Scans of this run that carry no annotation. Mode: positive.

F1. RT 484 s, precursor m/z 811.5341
184.0723 | 23
217.0164 | 45
262.2512 | 10
263.2533 | 6
612.6038 | 2
613.6100 | 8
617.5071 | 100
630.6185 | 5
631.6131 | 30
649.6223 | 3
752.5651 | 2
793.6658 | 73

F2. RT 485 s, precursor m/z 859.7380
184.0735 | 20
801.6785 | 100

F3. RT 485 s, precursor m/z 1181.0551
313.2721 | 23
339.2867 | 25
551.4985 | 68
569.4965 | 4
577.5113 | 93
586.5324 | 22
595.5204 | 13
612.5498 | 100
831.6536 | 2
1181.0601 | 15

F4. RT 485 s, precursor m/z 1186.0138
591.4882 | 41
617.5071 | 100
1185.9982 | 44

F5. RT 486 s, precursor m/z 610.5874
59.0638 | 18
221.0834 | 4
266.9909 | 3
281.0455 | 5
311.2588 | 10
313.2698 | 23
326.9648 | 3
337.2730 | 16
339.2794 | 8
339.2961 | 11
355.0816 | 9
369.3474 | 13
416.2152 | 7
550.3401 | 2
557.5331 | 4
575.5038 | 100
575.5413 | 4
577.5255 | 5
592.5623 | 9
593.3734 | 6
593.4439 | 4
593.5865 | 2

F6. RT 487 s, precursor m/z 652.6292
59.0632 | 14
236.2435 | 1
239.2306 | 1
263.2364 | 2
265.2573 | 1
309.2774 | 1
337.2737 | 3
339.2899 | 7
353.2622 | 2
355.2845 | 14
379.2827 | 19
547.4634 | 2
553.5862 | 1
575.4921 | 14
576.5803 | 2
594.5670 | 2
603.5086 | 1
603.5349 | 3
616.5834 | 1
617.5260 | 3
617.5514 | 4
634.5791 | 2
634.6082 | 4
634.6411 | 1
635.4027 | 3
635.5420 | 2
650.5447 | 2
652.6306 | 100

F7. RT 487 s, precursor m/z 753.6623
59.0627 | 7
295.1952 | 3
295.2153 | 1
321.2099 | 10
339.2169 | 1
361.2744 | 4
362.2761 | 3
377.2344 | 4
392.2960 | 3
393.2942 | 2
440.3793 | 1
454.3550 | 2
577.4356 | 2
592.4944 | 1
612.5493 | 2
633.4755 | 24
634.4788 | 1
693.4984 | 53
693.5593 | 4
694.5071 | 5
723.5560 | 1
724.0914 | 1
736.5900 | 1
736.6245 | 1
753.6535 | 100

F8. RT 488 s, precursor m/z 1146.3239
221.0860 | 1
223.0650 | 1
266.9964 | 1
281.0504 | 3
341.0091 | 1
341.0205 | 1
355.0692 | 12
371.0995 | 14
415.0298 | 1
429.0862 | 12
445.1140 | 8
503.1079 | 5
519.1260 | 2
550.6198 | 3
551.6229 | 1
577.1268 | 1
741.1859 | 1
804.5477 | 1
823.6556 | 2
835.6401 | 2
889.2014 | 1
1042.6412 | 1
1111.1965 | 1
1111.2798 | 9
1111.3430 | 1
1142.5829 | 2
1142.6886 | 1
1146.3217 | 100

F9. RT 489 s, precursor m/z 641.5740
195.0347 | 4
339.2872 | 9
340.2924 | 26
341.2950 | 31
342.2981 | 16
371.0529 | 4
604.5334 | 6
605.5456 | 4
606.5396 | 100
624.5503 | 8
641.5759 | 43

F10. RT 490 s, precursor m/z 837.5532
184.0731 | 2
217.0167 | 24
643.5254 | 100
654.6113 | 13
778.6021 | 32
837.5468 | 30

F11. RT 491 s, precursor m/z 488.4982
89.0614 | 17
107.0720 | 87
162.9511 | 6
195.0346 | 13
195.0452 | 6
275.2742 | 28
289.2696 | 32
289.2904 | 3
303.2849 | 16
419.3492 | 3
428.0184 | 10
428.3226 | 37
428.8224 | 6
430.3786 | 16
453.3912 | 10
453.4092 | 10
458.8483 | 7
471.4712 | 30
471.4842 | 7
488.5032 | 100

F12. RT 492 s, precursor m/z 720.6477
59.0633 | 1
83.0874 | 1
100.1133 | 19
184.0738 | 2
262.2570 | 3
263.2533 | 1
319.1982 | 2
320.1898 | 1
321.2171 | 1
322.2154 | 2
369.3541 | 1
579.5303 | 28
602.5824 | 3
602.6110 | 1
603.5831 | 13
605.5481 | 1
605.5761 | 1
620.5845 | 1
621.5812 | 2
621.6070 | 2
659.4802 | 1
660.4880 | 6
720.6430 | 100

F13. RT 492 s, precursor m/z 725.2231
59.0633 | 10
195.0327 | 7
195.0516 | 6
232.9837 | 5
425.3487 | 4
426.3156 | 4
426.9937 | 15
427.0128 | 63
427.0427 | 3
427.4820 | 4
445.0114 | 9
448.9949 | 8
466.3824 | 4
531.4670 | 2
542.5164 | 5
603.0220 | 48
603.0569 | 9
621.0007 | 4
621.0406 | 100
621.0927 | 5
643.5270 | 56
643.5534 | 18
643.5940 | 4
664.9823 | 2
665.0176 | 13
723.2386 | 4
725.2271 | 86

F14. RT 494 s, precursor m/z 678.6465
59.0639 | 12
195.0314 | 2
262.2586 | 2
265.2510 | 1
280.2742 | 4
298.2786 | 1
379.2719 | 5
379.2909 | 11
381.2973 | 29
381.3274 | 1
454.4172 | 2
545.4819 | 3
561.5515 | 1
580.5257 | 11
580.5478 | 1
601.4856 | 1
601.5245 | 11
602.5816 | 1
602.6215 | 3
643.5422 | 3
643.6003 | 1
661.5189 | 7
661.5339 | 9
676.4622 | 1
678.6434 | 100

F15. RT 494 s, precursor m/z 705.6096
59.0632 | 71
184.0701 | 21
185.0754 | 3
590.5685 | 6
629.5920 | 6
645.5352 | 6
647.6004 | 4
705.6140 | 100

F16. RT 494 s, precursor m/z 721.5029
59.0642 | 4
100.1133 | 5
184.0745 | 1
195.0344 | 1
451.2145 | 2
579.5000 | 1
580.5336 | 12
580.5692 | 4
622.6027 | 2
661.4798 | 1
719.2201 | 4
721.5026 | 100

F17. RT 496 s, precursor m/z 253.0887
59.0633 | 41
88.9374 | 3
114.9524 | 3
116.9682 | 71
134.9794 | 6
152.9895 | 2
195.0363 | 100
253.0891 | 12

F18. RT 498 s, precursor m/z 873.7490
184.0736 | 18
815.6968 | 100
873.7495 | 14

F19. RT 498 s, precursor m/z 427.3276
86.0980 | 2
118.9197 | 2
136.9357 | 2
148.8880 | 1
162.9469 | 15
180.9585 | 1
184.0670 | 1
184.0774 | 1
217.0211 | 2
222.0148 | 2
222.0271 | 1
222.0454 | 1
232.9913 | 4
240.0352 | 4
262.9810 | 2
264.2663 | 9
295.2037 | 1
308.2182 | 2
322.2193 | 1
324.3243 | 1
324.9110 | 1
344.9899 | 1
376.3813 | 1
406.3238 | 1
410.4037 | 2
418.3192 | 21
418.3593 | 2
427.3282 | 100

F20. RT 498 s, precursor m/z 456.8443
162.9467 | 20
180.9575 | 4
184.0777 | 3
184.0921 | 2
222.0113 | 5
222.0248 | 6
232.9930 | 3
238.9974 | 7
240.0284 | 5
250.9860 | 3
264.2712 | 6
274.2541 | 3
292.9988 | 4
293.0206 | 5
295.2043 | 3
314.9838 | 25
338.9707 | 4
396.9874 | 56
397.0450 | 4
406.3409 | 5
418.3231 | 20
418.8163 | 2
425.5060 | 5
426.3201 | 10
426.8230 | 19
427.3231 | 100
427.8297 | 25
456.8443 | 13

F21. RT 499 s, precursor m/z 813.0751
124.9988 | 3
184.0734 | 100
185.0791 | 5
264.2710 | 10
278.2838 | 3
539.4420 | 3
614.6129 | 5
615.6131 | 3
616.6483 | 4
632.6255 | 17
633.6458 | 2
650.6331 | 3
650.6547 | 2
778.6082 | 5
787.5775 | 4
787.5986 | 3
787.6743 | 11
788.6082 | 5
788.6367 | 4
794.6852 | 24
794.7307 | 4
795.6752 | 5
795.6929 | 5
808.5775 | 6
809.6218 | 6
809.6445 | 2
810.5967 | 5
811.0681 | 4

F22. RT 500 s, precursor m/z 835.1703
184.0728 | 1
361.2747 | 5
362.2788 | 3
376.3855 | 1
392.3878 | 2
474.3684 | 4
475.3733 | 1
518.8585 | 1
519.3645 | 1
614.6142 | 4
615.6265 | 3
632.6331 | 4
633.6375 | 3
652.6044 | 1
693.6267 | 1
694.6271 | 3
776.5845 | 2
776.6288 | 1
777.6495 | 1
794.5700 | 2
795.5706 | 2
805.1321 | 2
805.6379 | 7
806.1293 | 1
815.6975 | 1
832.4856 | 1
832.6064 | 1
835.1733 | 100

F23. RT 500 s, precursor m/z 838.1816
654.6158 | 67
655.6172 | 38
778.6044 | 100
779.6085 | 87
834.9869 | 2
835.9953 | 2
838.1825 | 17

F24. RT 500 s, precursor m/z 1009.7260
184.0733 | 14
815.6965 | 100
1009.7173 | 26

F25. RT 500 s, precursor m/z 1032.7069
778.6133 | 2
779.6089 | 9
837.6818 | 14
838.6832 | 100
1015.7711 | 5
1032.7178 | 18

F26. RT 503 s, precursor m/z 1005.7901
184.0730 | 3
280.2621 | 5
282.2784 | 35
308.2936 | 43
561.5294 | 2
583.5051 | 22
609.5215 | 18
611.5357 | 4
646.6454 | 4
722.5159 | 5
748.5155 | 7
778.6113 | 3
810.6326 | 2
811.5999 | 14
811.6418 | 7
812.0536 | 2
837.6716 | 7
837.7012 | 2
838.6926 | 2
878.6213 | 2
878.7162 | 4
970.7462 | 4
988.6117 | 2
988.7693 | 100
1005.7866 | 41

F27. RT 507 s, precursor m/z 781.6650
59.0635 | 9
184.0722 | 26
184.9867 | 10
306.2761 | 42
361.2629 | 16
482.3898 | 7
578.5320 | 6
579.5537 | 6
598.4854 | 12
598.5329 | 9
619.5244 | 100
620.5576 | 13
636.5087 | 7
640.6045 | 6
661.5073 | 10
675.4998 | 11
719.5049 | 22
721.4871 | 81
721.5547 | 11
721.5907 | 9
722.4678 | 9
722.4970 | 12
722.5330 | 7
746.6506 | 21
764.4958 | 16
764.5209 | 39
764.6390 | 13
779.1031 | 14

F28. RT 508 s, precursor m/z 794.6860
116.9671 | 1
184.0724 | 5
195.0356 | 13
196.0396 | 5
197.0382 | 3
252.2695 | 1
264.2677 | 12
282.2755 | 1
494.3939 | 1
495.3892 | 1
503.4023 | 2
577.5184 | 2
604.5335 | 1
614.6179 | 5
616.6384 | 2
632.6328 | 3
734.4520 | 1
759.6400 | 2
792.0583 | 1
794.6777 | 100

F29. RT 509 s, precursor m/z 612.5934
95.0873 | 3
123.1199 | 3
239.2326 | 2
264.2667 | 21
313.2725 | 42
313.3038 | 4
339.2885 | 38
577.5143 | 100
579.5339 | 7
594.5846 | 5
595.5096 | 9
595.5367 | 9
603.5401 | 6
610.6326 | 3
612.5983 | 38

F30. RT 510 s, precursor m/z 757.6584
59.0625 | 5
184.0738 | 9
295.1915 | 7
324.2275 | 5
325.2341 | 3
331.2787 | 2
337.2735 | 2
462.3468 | 4
483.3699 | 2
552.5229 | 3
579.5233 | 3
580.5125 | 2
581.4670 | 2
635.4847 | 8
636.4965 | 6
637.4606 | 4
637.4834 | 8
637.5056 | 12
695.5255 | 6
696.5120 | 10
696.5476 | 3
697.5157 | 100
757.6572 | 44

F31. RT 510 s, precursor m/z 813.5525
184.0731 | 65
217.0174 | 65
264.2680 | 5
265.2721 | 3
615.6242 | 3
619.5201 | 100
633.6333 | 10
795.6820 | 28

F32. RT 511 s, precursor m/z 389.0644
116.9687 | 28
134.9791 | 4
152.9878 | 2
195.0360 | 100
371.0533 | 19
389.0620 | 7

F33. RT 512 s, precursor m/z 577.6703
57.0736 | 7
93.0718 | 6
97.1060 | 9
116.9737 | 34
123.1170 | 7
133.0886 | 6
195.0356 | 100
247.2379 | 19
383.3645 | 18
500.9449 | 20
535.5523 | 21
560.3029 | 36

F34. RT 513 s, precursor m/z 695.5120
264.2664 | 1
295.1935 | 9
313.2076 | 2
323.2240 | 16
341.2323 | 3
351.2241 | 1
379.2517 | 2
397.2596 | 1
579.4596 | 1
580.5330 | 54
635.4871 | 36
695.5084 | 100

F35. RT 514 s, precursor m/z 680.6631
59.0636 | 16
264.2692 | 1
369.3446 | 1
379.2858 | 3
381.3004 | 9
383.3132 | 4
407.3237 | 2
409.3267 | 1
427.0106 | 2
439.2052 | 2
495.2680 | 8
551.3265 | 8
575.4974 | 2
575.5219 | 1
603.5330 | 3
603.5618 | 1
604.6017 | 5
607.3892 | 11
622.6161 | 2
645.5808 | 2
663.4500 | 36
663.5461 | 1
670.5958 | 2
678.5013 | 1
680.6635 | 100

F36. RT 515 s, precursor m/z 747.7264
262.2513 | 4
264.2685 | 16
282.2798 | 2
612.6039 | 7
630.6136 | 100
648.6290 | 27
747.7241 | 22

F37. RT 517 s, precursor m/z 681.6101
59.0632 | 30
382.3058 | 1
383.3144 | 1
408.3199 | 1
495.2605 | 1
496.2702 | 2
551.3228 | 1
552.3314 | 3
608.3897 | 4
664.4531 | 16
681.6097 | 100

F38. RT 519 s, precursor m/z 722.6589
59.0627 | 3
83.0869 | 2
100.1120 | 29
282.2761 | 2
319.2186 | 1
321.2139 | 4
322.2131 | 3
323.2321 | 1
324.2286 | 2
327.0753 | 1
369.3504 | 9
377.2397 | 1
378.2461 | 2
404.3170 | 2
432.3466 | 2
579.3442 | 2
579.3687 | 1
581.5450 | 2
602.4721 | 1
605.6104 | 2
607.5598 | 6
645.6165 | 1
661.4756 | 1
662.5107 | 12
687.5637 | 2
705.4958 | 20
705.5520 | 1
722.6639 | 100

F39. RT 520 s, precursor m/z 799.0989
59.0627 | 2
217.0175 | 59
393.0365 | 3
411.0457 | 100
587.0570 | 6
605.0696 | 33
799.0989 | 18

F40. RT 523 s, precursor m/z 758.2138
147.0654 | 2
184.0729 | 45
207.0334 | 2
221.0846 | 4
281.0511 | 14
299.0600 | 2
326.9654 | 2
341.0167 | 9
355.0717 | 6
415.0336 | 6
429.0865 | 7
503.1074 | 10
698.4879 | 2
758.2188 | 100

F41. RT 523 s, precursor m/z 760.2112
184.0736 | 84
185.0879 | 3
195.0380 | 4
221.0925 | 3
281.0553 | 8
283.0450 | 3
329.0073 | 3
341.0152 | 3
343.0066 | 4
371.0532 | 22
372.0551 | 25
431.0846 | 3
431.1010 | 5
503.1088 | 4
504.1248 | 4
505.0926 | 4
505.1158 | 3
565.0941 | 6
566.0796 | 8
566.0972 | 3
656.5237 | 5
760.2146 | 100

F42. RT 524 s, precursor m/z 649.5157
250.2534 | 3
251.2589 | 2
262.2541 | 21
262.2787 | 3
263.2537 | 12
264.2696 | 7
265.2747 | 5
280.2633 | 3
368.3808 | 3
601.6058 | 3
606.6025 | 4
613.6063 | 10
630.6024 | 2
631.6168 | 100
649.5163 | 76

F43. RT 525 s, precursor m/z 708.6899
59.0637 | 9
59.0739 | 2
164.9367 | 1
370.3663 | 4
386.3560 | 3
410.3531 | 2
565.3627 | 1
579.5005 | 1
579.5238 | 4
593.5190 | 2
593.5635 | 7
649.5250 | 3
691.4854 | 18
691.6114 | 1
708.6949 | 100

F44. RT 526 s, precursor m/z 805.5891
116.9698 | 5
180.9996 | 6
184.0730 | 45
185.0757 | 6
195.0352 | 100
341.3051 | 16
342.3104 | 18
343.3126 | 9
359.3112 | 30
360.3215 | 21
361.3281 | 8
369.3485 | 3
428.2556 | 18
429.2493 | 42
430.2500 | 42
484.3842 | 8
485.3838 | 4
486.4043 | 3
622.4689 | 5
622.4872 | 5
635.5756 | 4
743.4478 | 4
745.5135 | 8
746.4297 | 4
746.4644 | 3
770.5571 | 5
788.5477 | 13
788.5735 | 7

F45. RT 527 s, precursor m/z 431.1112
116.9683 | 17
134.9792 | 3
195.0353 | 69
237.0821 | 100
431.1095 | 10

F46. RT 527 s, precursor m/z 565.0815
116.9689 | 3
195.0358 | 28
268.9505 | 4
310.9963 | 5
329.0081 | 13
353.0461 | 3
371.0529 | 100
565.0803 | 7

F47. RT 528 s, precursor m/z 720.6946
59.0638 | 5
184.0736 | 4
335.2236 | 1
337.2720 | 1
369.3497 | 8
423.3416 | 1
579.5285 | 29
605.5502 | 3
608.5547 | 1
621.6506 | 1
644.6259 | 2
702.5818 | 1
703.4649 | 4
703.5183 | 4
703.5622 | 2
720.6960 | 100

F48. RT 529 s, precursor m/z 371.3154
59.0638 | 7
114.9506 | 2
116.9677 | 42
118.9868 | 3
134.9789 | 7
148.8834 | 2
159.0161 | 4
161.0288 | 2
178.0320 | 4
184.8543 | 7
192.8985 | 5
195.0351 | 100
232.9811 | 3
252.9564 | 4
268.2651 | 5
268.9489 | 10
286.9586 | 3
293.0041 | 3
294.9953 | 4
310.9935 | 19
329.0122 | 19
353.0355 | 3
353.0478 | 7
354.3623 | 3

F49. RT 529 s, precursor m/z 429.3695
59.0617 | 6
116.9686 | 13
156.9977 | 2
163.1138 | 6
165.0900 | 23
192.8996 | 3
195.0325 | 30
195.0476 | 5
195.0591 | 4
205.1268 | 3
219.1271 | 3
235.0663 | 12
235.1441 | 4
268.2652 | 4
268.9608 | 4
275.2031 | 3
311.0051 | 3
329.0070 | 16
353.0370 | 4
369.1310 | 5
371.0549 | 100
371.0898 | 2
383.3250 | 47
401.9916 | 4
429.3662 | 86

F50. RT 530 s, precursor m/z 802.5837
184.0729 | 5
267.2684 | 9
341.3026 | 47
359.3141 | 69
427.2492 | 100
483.3825 | 18
573.4822 | 2
625.4634 | 2
785.5562 | 10

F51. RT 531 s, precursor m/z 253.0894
59.0633 | 44
88.9366 | 4
114.9525 | 3
116.9683 | 78
134.9781 | 7
152.9897 | 3
195.0364 | 100
253.0911 | 10

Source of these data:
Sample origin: Homo sapiens
Study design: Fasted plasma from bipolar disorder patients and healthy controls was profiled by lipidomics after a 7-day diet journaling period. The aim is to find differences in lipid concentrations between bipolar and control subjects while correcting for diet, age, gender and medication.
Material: fasted plasma
Clinical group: bipolar disorder (type I)
Method: positive mode QTOF
Data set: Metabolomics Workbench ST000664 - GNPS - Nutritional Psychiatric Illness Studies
